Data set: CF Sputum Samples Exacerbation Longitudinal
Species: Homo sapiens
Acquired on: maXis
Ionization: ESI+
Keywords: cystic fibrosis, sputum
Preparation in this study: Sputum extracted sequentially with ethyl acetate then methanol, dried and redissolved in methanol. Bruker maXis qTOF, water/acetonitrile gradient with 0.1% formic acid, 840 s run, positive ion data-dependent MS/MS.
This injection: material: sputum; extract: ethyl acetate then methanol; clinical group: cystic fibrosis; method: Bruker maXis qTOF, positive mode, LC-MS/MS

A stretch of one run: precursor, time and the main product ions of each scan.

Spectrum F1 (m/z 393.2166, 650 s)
106.9561	175
120.9850	265
129.9905	235
135.1043	230
190.0391	195
200.9262	235
230.8671	200
325.1566	230
331.2280	270
348.8345	125
348.9275	130
391.2352	255
391.3336	105
393.2142	999

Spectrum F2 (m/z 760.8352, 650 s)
184.0782	753
216.9314	452
226.9544	999
403.2617	472
420.8894	643
422.8921	540
488.8748	848
600.8326	390
647.8217	622
676.7678	431
691.8289	445
694.7843	431
700.4139	397
702.8600	383

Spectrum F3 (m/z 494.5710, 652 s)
106.9479	13
158.9625	11
176.0694	10
178.9171	15
242.2918	15
242.9227	10
243.2938	15
265.1113	14
270.3189	12
358.1439	15
365.1759	15
489.8891	11
491.3526	14
494.5719	999

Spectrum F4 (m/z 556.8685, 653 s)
129.9904	133
135.0046	162
158.9660	169
162.0498	131
192.0802	143
200.9519	133
213.1294	207
226.9550	999
230.9336	140
270.9842	159
294.9407	214
298.9359	140
553.8922	174
554.8837	145

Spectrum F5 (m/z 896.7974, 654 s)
158.9671	781
226.9538	999
243.9474	445
270.9715	445
345.2494	479
352.9172	453
362.9285	764
434.8959	462
488.8866	663
540.9199	479
667.8149	554
729.1555	504
759.3137	520
881.7324	546

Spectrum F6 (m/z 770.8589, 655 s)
158.9643	215
183.0891	140
184.0757	203
226.9542	999
227.9590	221
294.9422	182
362.9324	489
413.2756	130
430.9223	375
432.9258	140
498.9045	116
577.8459	85
702.8705	85
767.8174	89

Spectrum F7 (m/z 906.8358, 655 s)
158.9686	176
226.9538	220
294.9377	162
361.1292	173
362.9282	487
430.9233	999
431.9244	173
498.9016	809
566.8980	553
585.3428	193
740.5441	173
769.5980	171
822.6846	171
835.6658	215

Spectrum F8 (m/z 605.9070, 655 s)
150.1294	274
156.1533	372
158.9639	423
197.9804	251
200.9543	720
226.9549	622
249.1158	242
265.9648	618
268.9488	311
282.3185	999
362.9317	288
365.1455	246
517.3811	260
520.5823	362

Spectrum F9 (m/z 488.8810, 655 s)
140.9577	379
150.1294	391
150.9742	385
158.9712	304
216.9249	285
217.1228	279
226.9527	999
240.9220	285
308.9140	279
353.2681	403
363.0948	410
453.2813	341
487.1926	323
487.3552	316

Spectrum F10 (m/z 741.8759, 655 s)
130.9930	285
135.0036	372
158.9676	632
183.0910	420
200.9552	999
226.9573	676
265.9667	685
336.9353	521
362.9620	328
381.2956	299
401.9372	666
508.8562	323
582.8754	319
738.5190	333

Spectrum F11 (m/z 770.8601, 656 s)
158.9639	212
183.0890	122
184.0726	164
200.9572	87
226.9543	999
227.9601	90
228.9690	99
293.1422	71
294.9415	213
362.9326	308
377.2386	86
421.2423	99
430.9193	234
498.9040	110

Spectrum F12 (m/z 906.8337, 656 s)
135.0048	229
158.9669	304
226.9547	968
240.1945	210
294.9402	564
362.9301	999
363.9258	213
430.9209	808
498.9085	401
499.0382	188
566.8901	370
634.8796	307
727.4261	200
731.8503	194

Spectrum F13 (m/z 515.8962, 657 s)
135.0056	745
150.1319	341
158.9675	999
174.9422	380
200.9544	420
226.9517	967
227.9612	333
352.8829	357
356.1430	349
381.0945	460
381.3276	460
417.2651	436
447.2635	412
499.5167	404

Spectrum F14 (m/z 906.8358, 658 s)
158.9678	197
226.9521	954
227.9612	180
265.9772	185
294.9418	182
362.9304	772
430.9186	999
498.9113	461
500.9544	200
566.9033	571
576.5168	203
583.8511	180
631.3135	170
770.8628	174

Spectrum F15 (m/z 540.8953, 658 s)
135.0031	87
136.0103	77
150.1246	70
158.9631	77
200.9538	294
252.2708	91
264.2712	999
265.2757	256
265.9651	83
267.0022	80
270.9787	126
282.2841	270
283.2857	71
492.5511	108

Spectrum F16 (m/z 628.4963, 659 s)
130.9907	60
158.9686	52
216.9320	58
218.9210	87
226.9562	137
295.9532	46
354.8934	47
369.2145	51
375.1657	43
531.3856	42
560.5089	999
561.5090	552
569.1908	43
582.4718	42

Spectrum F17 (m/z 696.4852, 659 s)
121.1120	131
216.9268	89
226.9558	341
270.9766	92
337.2885	85
337.2981	114
362.9381	171
462.8993	86
495.5858	109
560.5051	999
561.2278	96
561.5073	271
562.5139	245
563.5262	99

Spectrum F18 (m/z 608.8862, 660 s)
129.9930	261
135.0036	328
137.0498	273
158.9638	667
200.9538	999
201.9516	230
226.9538	347
265.9673	222
282.3191	379
323.1500	250
377.9850	238
387.0776	250
520.5820	269
606.8488	226

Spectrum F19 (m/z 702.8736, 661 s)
140.9706	48
151.1480	57
158.9664	107
184.0750	180
226.9539	999
227.9573	191
240.2501	56
265.9610	56
270.9803	49
294.9420	101
322.8960	47
362.9292	304
430.9127	71
437.8851	65

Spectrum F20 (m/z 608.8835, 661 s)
135.0083	216
158.9687	265
200.9541	999
226.9527	291
265.9677	200
266.9713	148
268.9491	113
282.3159	253
283.3212	285
305.1479	125
520.5900	247
524.8727	111
540.9014	111
606.4197	146

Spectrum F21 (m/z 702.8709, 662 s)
135.0002	54
158.9669	57
161.1390	52
184.0742	205
200.9562	57
226.9546	999
227.9557	94
294.9411	117
311.1533	59
362.9331	376
431.9170	63
450.8820	52
520.3368	52
560.5350	54

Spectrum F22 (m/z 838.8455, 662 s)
226.9560	629
227.9582	125
294.9421	445
294.9851	140
353.9305	123
362.9303	971
364.9378	121
430.9184	999
431.9384	224
498.9110	281
566.8944	204
567.9095	121
651.9058	129
836.6392	135

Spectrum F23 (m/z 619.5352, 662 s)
129.9859	145
135.0095	155
135.0534	167
158.9691	211
211.1178	143
226.9501	427
254.2802	141
298.9234	153
336.9299	167
399.1637	141
406.8987	138
421.8553	126
547.3263	138
619.5320	999

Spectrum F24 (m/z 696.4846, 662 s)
187.1175	289
200.9553	323
218.9268	299
226.9536	598
227.9552	372
265.9707	269
336.9322	294
337.2738	426
362.9426	294
560.5057	999
561.4542	426
561.5059	759
566.4450	269
693.5469	269

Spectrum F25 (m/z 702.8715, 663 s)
158.9642	103
184.0764	277
185.0570	64
226.9556	999
227.9564	97
270.9828	61
294.9425	166
304.1578	64
352.8979	61
362.9301	262
430.9182	90
478.9213	64
671.4714	67
699.4294	64

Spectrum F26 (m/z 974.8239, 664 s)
226.9541	856
227.9601	253
265.9578	230
362.9294	313
379.1699	219
430.9145	999
439.1938	222
494.5562	211
498.9195	309
566.8899	577
579.8894	222
634.8782	588
638.8868	260
702.8583	253

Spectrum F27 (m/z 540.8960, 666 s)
135.0035	195
159.9639	190
200.9563	999
226.9529	187
264.2759	340
265.9644	212
270.0008	163
270.9819	437
335.0202	190
336.9312	704
362.9261	161
475.2698	169
520.5252	155
538.5596	169

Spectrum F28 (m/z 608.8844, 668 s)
135.0040	303
170.1960	144
200.9545	999
226.9581	258
227.9612	126
268.9377	135
282.3201	249
283.3188	137
310.3393	117
336.9298	278
339.1711	130
356.0829	123
520.5847	204
578.8558	123

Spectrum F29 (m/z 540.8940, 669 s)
129.9861	284
135.0071	223
138.0622	172
158.9625	195
197.9750	269
200.9544	999
254.2844	156
264.2695	184
270.2919	166
304.2793	174
357.1540	177
475.3348	159
538.3263	149
539.2918	164

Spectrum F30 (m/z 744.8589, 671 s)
145.9933	302
184.0740	768
200.9529	698
226.9559	631
227.9552	302
265.9703	288
268.9391	311
270.9760	707
336.9319	999
351.0198	320
401.9399	382
404.9224	311
405.9678	288
620.5389	302
